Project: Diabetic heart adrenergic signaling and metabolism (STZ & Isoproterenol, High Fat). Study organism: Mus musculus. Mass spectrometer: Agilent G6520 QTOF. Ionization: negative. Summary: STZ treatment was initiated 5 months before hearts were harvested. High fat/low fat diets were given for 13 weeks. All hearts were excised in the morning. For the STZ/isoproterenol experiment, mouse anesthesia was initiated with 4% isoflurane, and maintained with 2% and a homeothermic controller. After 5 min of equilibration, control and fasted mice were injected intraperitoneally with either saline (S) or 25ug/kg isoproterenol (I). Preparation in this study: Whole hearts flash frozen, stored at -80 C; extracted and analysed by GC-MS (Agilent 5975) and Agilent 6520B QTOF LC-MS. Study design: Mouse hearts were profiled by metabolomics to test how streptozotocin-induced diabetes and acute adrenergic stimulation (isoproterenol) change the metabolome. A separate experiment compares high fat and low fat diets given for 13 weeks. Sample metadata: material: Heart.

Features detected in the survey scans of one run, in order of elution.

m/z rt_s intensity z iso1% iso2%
241.109 115 8.3e2 - - -
681.345 115 7.8e2 - - -
789.380 115 7.0e2 - - -
583.274 116 1.3e3 - - -
587.299 116 1.2e3 1 44 -
657.307 116 1.1e3 - - -
455.188 116 1.0e3 - - -
717.333 116 9.1e2 - - -
579.293 116 9.0e2 - - -
495.234 116 8.9e2 - - -
645.303 116 8.1e2 - - -
429.332 116 7.1e2 - - -
171.138 116 6.9e2 - - -
545.254 117 1.5e3 - - -
541.242 117 1.3e3 - - -
691.313 117 1.2e3 - - -
116.912 117 1.2e3 - - -
569.260 117 1.1e3 - - -
631.287 117 1.0e3 - - -
579.286 117 1.0e3 - - -
685.327 117 9.7e2 - - -
611.310 117 9.4e2 - - -
693.335 117 9.3e2 - - -
549.289 117 9.2e2 - - -
516.284 117 8.3e2 - - -
109.998 117 7.7e2 - - -
805.374 117 6.9e2 - - -
803.377 117 6.9e2 - - -
655.320 118 1.4e3 - - -
499.207 118 1.4e3 - - -
485.220 118 1.2e3 - - -
373.184 118 1.2e3 - - -
633.291 118 1.2e3 - - -
481.217 118 1.0e3 - - -
531.264 118 1.0e3 - - -
537.264 118 9.4e2 - - -
563.289 118 9.2e2 - - -
403.199 118 8.8e2 - - -
771.372 118 7.4e2 - - -
423.195 118 7.1e2 - - -
651.313 118 7.1e2 - - -
244.183 119 1.5e3 - - -
493.242 119 1.4e3 - - -
517.258 119 1.3e3 - - -
434.289 119 1.2e3 - - -
511.246 119 1.2e3 - - -
615.280 119 1.2e3 - - -
565.286 119 1.1e3 - - -
523.258 119 1.1e3 - - -
547.277 119 1.0e3 - - -
553.242 119 1.0e3 - - -
636.221 119 9.8e2 - - -
603.279 119 9.7e2 - - -
571.260 119 9.2e2 - - -
577.279 119 9.0e2 - - -
633.304 119 8.0e2 - - -
357.187 119 7.9e2 - - -
653.327 119 7.8e2 - - -
757.373 119 6.9e2 - - -
743.367 119 6.8e2 - - -
485.228 120 1.1e3 - - -
623.323 120 1.1e3 - - -
429.341 120 1.0e3 - - -
227.197 120 9.8e2 - - -
659.293 120 9.5e2 - - -
99.046 120 7.2e2 - - -
332.273 121 1.3e3 - - -
483.208 121 1.3e3 - - -
444.245 121 9.4e2 - - -
567.270 121 9.1e2 - - -
561.284 121 9.1e2 - - -
693.973 121 9.1e2 - - -
535.262 121 8.6e2 - - -
212.165 121 8.4e2 - - -
453.209 121 8.0e2 - - -
452.269 121 8.0e2 - - -
695.350 121 7.4e2 - - -
444.331 121 7.0e2 - - -
787.378 121 7.0e2 - - -
343.307 121 6.8e2 - - -
225.102 122 1.5e3 - - -
90.987 122 1.3e3 - - -
346.283 122 9.6e2 - - -
595.284 122 9.3e2 - - -
455.201 122 9.2e2 - - -
422.285 122 8.8e2 - - -
687.314 122 8.4e2 - - -
174.059 122 8.1e2 - - -
713.348 122 7.6e2 - - -
679.348 122 7.3e2 - - -
155.072 123 1.2e3 - - -
382.297 123 1.2e3 - - -
299.047 123 1.0e3 - - -
364.289 124 1.5e3 - - -
351.311 124 1.4e3 - - -
129.092 124 1.1e3 - - -
539.246 124 1.0e3 - - -
194.912 124 7.5e2 - - -
603.963 125 8.4e2 - - -
439.183 125 8.3e2 - - -
208.073 125 8.2e2 - - -
146.028 125 7.6e2 - - -
545.424 126 1.2e3 - - -
372.068 126 1.0e3 - - -
309.300 126 9.8e2 - - -
91.023 126 9.4e2 - - -
427.360 126 8.6e2 - - -
617.479 127 1.4e3 - - -
533.390 127 1.4e3 - - -
474.387 127 1.3e3 - - -
701.588 127 1.3e3 1 71 -
469.198 128 1.3e3 - - -
94.926 128 1.3e3 - - -
150.886 128 1.2e3 - - -
257.926 128 1.2e3 - - -
152.883 128 1.1e3 - - -
312.908 128 1.1e3 - - -
472.248 128 1.0e3 - - -
601.524 128 9.2e2 - - -
425.165 128 9.2e2 - - -
815.376 128 8.8e2 - - -
109.997 128 8.3e2 - - -
561.302 128 7.6e2 - - -
505.226 128 7.5e2 - - -
76.971 129 1.5e3 - - -
406.295 129 1.5e3 - - -
278.152 129 1.5e3 - - -
168.965 129 1.4e3 - - -
709.357 129 1.3e3 1 54 -
1164.262 129 1.3e3 - - -
943.206 129 1.2e3 - - -
485.214 129 1.1e3 - - -
431.183 129 1.0e3 - - -
941.203 129 1.0e3 - - -
1163.259 129 9.9e2 - - -
120.038 129 9.2e2 - - -
173.958 129 7.8e2 - - -
1015.224 130 1.5e3 1 101 -
753.559 130 1.5e3 1 47 -
261.055 130 1.3e3 - - -
427.173 130 1.2e3 - - -
661.341 130 1.2e3 1 56 -
749.587 130 7.7e2 - - -
813.384 130 7.3e2 - - -
571.361 130 6.9e2 - - -
751.575 131 1.4e3 - - -
737.344 131 1.3e3 1 68 -
683.516 131 1.0e3 - - -
863.943 131 8.2e2 - - -
905.431 131 7.6e2 - - -
1001.189 131 7.3e2 - - -
395.104 132 1.3e3 - - -
755.543 132 1.2e3 - - -
545.240 132 1.0e3 - - -
747.372 132 8.5e2 - - -
413.162 133 8.9e2 - - -
357.134 134 1.0e3 - - -
809.379 134 9.8e2 1 53 -
619.272 134 8.5e2 - - -
752.574 134 8.0e2 - - -
1161.992 134 7.5e2 - - -
713.420 135 9.4e2 - - -
656.461 135 9.1e2 1 50 -
1113.994 135 6.9e2 - - -
1019.960 136 1.4e3 - - -
499.205 136 1.2e3 - - -
710.946 136 1.0e3 - - -
1033.983 136 7.2e2 - - -
613.896 137 1.3e3 - - -
1010.004 137 1.1e3 - - -
877.948 137 1.1e3 - - -
371.144 137 9.8e2 - - -
1017.962 137 7.2e2 - - -
381.259 138 1.3e3 - - -
613.902 138 1.1e3 - - -
313.092 138 1.1e3 - - -
615.897 138 1.0e3 - - -
439.294 138 7.9e2 - - -
1005.013 138 7.6e2 - - -
938.991 139 1.5e3 - - -
438.284 139 1.2e3 - - -
692.966 139 1.2e3 - - -
603.266 139 1.1e3 - - -
993.953 139 1.1e3 - - -
745.923 139 1.1e3 - - -
102.976 140 1.5e3 - - -
429.184 140 1.2e3 - - -
824.982 140 1.0e3 - - -
889.961 140 9.5e2 - - -
563.118 141 1.5e3 - - -
579.254 141 1.3e3 - - -
114.934 141 1.2e3 - - -
115.921 141 1.2e3 - - -
573.247 141 1.2e3 - - -
695.176 141 1.0e3 1 53 -
689.318 141 1.0e3 - - -
723.334 141 1.0e3 - - -
571.255 141 9.6e2 - - -
447.020 142 1.5e3 - - -
468.269 142 1.5e3 - - -
705.311 142 1.5e3 - - -
607.259 142 1.4e3 - - -
547.234 142 1.4e3 - - -
739.328 142 1.4e3 - - -
619.283 142 1.3e3 - - -
537.239 142 1.2e3 - - -
765.344 142 1.2e3 - - -
605.270 142 1.2e3 - - -
401.052 142 1.2e3 - - -
427.181 142 1.1e3 - - -
470.258 142 1.1e3 - - -
735.344 142 1.1e3 - - -
329.098 142 1.0e3 - - -
779.353 142 1.0e3 - - -
727.336 142 1.0e3 - - -
677.304 142 9.9e2 - - -
767.346 142 9.7e2 - - -
747.359 142 9.6e2 - - -
369.136 142 9.3e2 - - -
811.375 142 8.5e2 - - -
741.345 142 8.2e2 - - -
449.018 142 8.2e2 - - -
657.310 142 7.4e2 - - -
421.218 143 1.3e3 - - -
479.184 143 1.0e3 - - -
401.159 143 9.3e2 - - -
642.577 144 1.2e3 - - -
198.953 144 8.8e2 - - -
543.101 144 8.0e2 - - -
727.993 145 1.1e3 - - -
487.283 146 1.1e3 - - -
195.811 147 1.4e3 - - -
199.805 147 1.2e3 - - -
284.265 150 8.3e2 - - -
290.061 150 7.0e2 - - -
337.331 151 9.9e2 - - -
272.886 155 7.7e2 - - -
430.975 155 7.4e2 - - -
111.001 156 9.4e2 - - -
261.058 157 8.2e2 - - -
233.000 157 8.2e2 - - -
480.973 157 7.8e2 - - -
176.899 158 1.3e3 - - -
152.938 159 7.9e2 - - -
430.980 160 8.6e2 - - -
330.975 160 8.0e2 - - -
174.059 160 7.0e2 - - -
161.843 161 1.5e3 - - -
413.108 161 1.2e3 - - -
249.035 161 1.1e3 - - -
195.812 162 1.4e3 - - -
160.843 162 1.1e3 - - -
159.846 163 1.5e3 - - -
176.983 163 8.8e2 - - -
444.136 165 9.9e2 - - -
330.979 165 8.0e2 - - -
325.186 165 7.6e2 - - -
230.986 166 8.0e2 - - -
288.910 166 7.1e2 - - -
345.092 167 9.8e2 - - -
196.906 167 8.0e2 - - -
263.008 167 6.8e2 - - -
132.869 168 1.2e3 - - -
327.030 168 8.3e2 - - -
227.201 168 7.2e2 - - -
256.237 168 6.8e2 - - -
134.972 169 7.8e2 - - -
174.958 169 6.9e2 - - -
330.921 171 1.3e3 - - -
195.907 171 1.3e3 - - -
257.926 173 1.2e3 - - -
465.134 173 1.2e3 - - -
160.841 173 8.5e2 - - -
230.985 174 7.2e2 - - -
176.896 178 1.3e3 - - -
479.185 179 1.3e3 - - -
430.977 179 8.6e2 - - -
212.084 180 8.3e2 - - -
141.018 181 1.4e3 - - -
233.044 182 7.9e2 - - -
233.001 183 1.4e3 - - -
380.976 183 9.5e2 - - -
210.932 184 1.4e3 - - -
245.043 184 1.1e3 - - -
464.270 184 9.7e2 - - -
473.283 185 1.3e3 1 37 -
120.037 185 7.9e2 - - -
1009.995 186 7.7e2 - - -
312.910 187 1.5e3 - - -
314.905 187 7.4e2 - - -
233.041 188 1.2e3 - - -
368.235 188 8.4e2 - - -
365.238 188 6.9e2 - - -
111.002 189 1.3e3 - - -
274.052 189 1.0e3 - - -
513.310 190 1.5e3 1 35 -
426.971 190 1.4e3 - - -
483.300 190 1.4e3 - - -
527.323 190 1.2e3 - - -
557.335 190 1.1e3 - - -
173.958 190 8.5e2 - - -
601.362 190 8.4e2 - - -
396.250 190 7.4e2 - - -
543.318 190 7.3e2 - - -
499.294 191 1.2e3 - - -
111.000 191 9.2e2 - - -
409.248 191 7.5e2 - - -
617.358 192 1.4e3 1 32 -
265.030 192 7.6e2 - - -
661.381 192 7.4e2 - - -
193.054 194 1.2e3 - - -
280.984 194 8.3e2 - - -
486.278 195 9.1e2 - - -
173.959 195 8.4e2 - - -
327.032 195 8.3e2 - - -
330.976 196 9.3e2 - - -
174.955 197 8.0e2 - - -
480.266 198 7.9e2 - - -
332.272 199 1.0e3 - - -
249.036 200 1.5e3 - - -
450.288 200 1.4e3 - - -
330.921 200 1.3e3 - - -
407.156 200 1.1e3 - - -
314.909 200 7.2e2 - - -
326.033 200 6.9e2 - - -
233.046 202 1.1e3 - - -
120.040 203 8.2e2 - - -
327.029 204 9.4e2 - - -
230.989 205 9.7e2 - - -
183.012 205 8.5e2 - - -
259.921 205 8.4e2 - - -
136.935 206 1.3e3 - - -
280.984 206 7.9e2 - - -
260.921 206 7.7e2 - - -
227.202 208 9.0e2 - - -
519.113 208 8.5e2 - - -
336.900 209 1.1e3 - - -
288.909 210 8.0e2 - - -
422.235 210 8.0e2 - - -
257.926 211 1.4e3 - - -
316.882 212 8.6e2 - - -
199.806 212 7.6e2 - - -
233.924 212 7.1e2 - - -
284.267 212 7.1e2 - - -
549.321 213 8.3e2 - - -
176.986 215 8.1e2 - - -
345.094 216 1.0e3 - - -
263.006 216 7.4e2 - - -
233.003 218 1.4e3 - - -
120.038 218 8.5e2 - - -
160.844 218 8.0e2 - - -
171.138 218 7.2e2 - - -
234.999 219 6.9e2 - - -
177.043 220 1.3e3 - - -
230.987 220 7.2e2 - - -
430.976 220 7.0e2 - - -
210.934 221 1.2e3 - - -
193.058 223 1.2e3 - - -
202.055 223 7.1e2 - - -
332.271 225 1.0e3 - - -
263.010 225 7.7e2 - - -
265.029 225 7.5e2 - - -
130.994 226 6.9e2 - - -
248.048 227 1.1e3 - - -
288.913 227 8.1e2 - - -
177.042 228 1.3e3 - - -
465.136 229 1.5e3 - - -
259.923 229 9.6e2 - - -
234.924 229 8.2e2 - - -
407.157 229 7.5e2 - - -
198.955 230 1.1e3 - - -
233.924 230 1.0e3 - - -
316.881 232 7.6e2 - - -
422.230 233 9.6e2 - - -
329.095 235 6.8e2 - - -
177.045 237 1.2e3 - - -
711.941 237 8.8e2 - - -
327.028 237 8.3e2 - - -
291.099 237 8.3e2 - - -
312.045 238 9.5e2 - - -
261.058 240 8.3e2 - - -
89.026 241 8.2e2 - - -
171.137 241 6.9e2 - - -
101.026 242 9.3e2 - - -
246.049 243 1.5e3 - - -
329.288 243 8.4e2 - - -
171.104 243 8.4e2 - - -
428.139 243 6.9e2 - - -
465.132 244 1.5e3 - - -
407.160 244 9.1e2 - - -
312.049 245 9.9e2 - - -
274.055 247 1.1e3 - - -
345.090 248 1.1e3 - - -
157.124 248 9.0e2 - - -
330.976 248 8.0e2 - - -
290.061 248 7.6e2 - - -
1005.011 248 6.9e2 - - -
272.884 249 1.5e3 - - -
519.116 249 7.4e2 - - -
192.071 249 6.9e2 - - -
